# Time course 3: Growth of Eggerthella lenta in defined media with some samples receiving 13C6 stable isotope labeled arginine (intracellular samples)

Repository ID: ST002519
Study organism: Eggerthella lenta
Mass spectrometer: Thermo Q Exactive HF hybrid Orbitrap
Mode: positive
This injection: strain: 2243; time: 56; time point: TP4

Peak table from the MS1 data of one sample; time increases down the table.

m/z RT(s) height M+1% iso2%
163.1114 443 1.1e5 - -
222.1349 444 1.5e5 - -
74.0851 445 5.6e4 - -
86.0602 446 1.3e5 - -
214.1294 446 4.2e4 - -
77.0389 447 4.7e5 8 -
70.0653 447 3.8e5 - -
101.1075 447 3.7e5 - -
111.0918 447 3.5e5 - -
73.0762 447 2.2e5 - -
214.0704 447 2.1e5 - -
214.1124 447 1.4e5 - -
214.1433 447 9.2e4 - -
197.1684 447 5.3e4 - -
214.1462 448 2.1e5 - -
122.0636 449 6.9e4 - -
105.0370 449 5.0e4 - -
60.0446 450 1.4e5 - -
214.0544 450 6.3e4 - -
194.1180 451 3.2e5 - -
196.1615 451 1.2e5 - -
196.1556 451 5.4e4 - -
146.0926 452 4.6e5 6 -
73.0762 452 1.6e5 - -
142.9482 452 5.7e4 - -
151.1094 452 4.5e4 - -
115.0869 454 4.8e5 - -
215.1042 455 7.9e4 - -
107.9669 455 5.6e4 - -
164.9301 456 4.9e4 - -
214.0506 457 5.0e4 - -
214.1308 457 4.9e4 - -
90.9768 457 5.5e5 - -
137.1301 457 6.4e4 - -
196.1561 457 4.5e4 - -
74.1008 457 4.4e4 - -
64.0160 458 2.7e5 - -
226.0455 458 2.3e5 - -
132.1133 458 8.8e4 - -
119.0793 458 4.4e4 - -
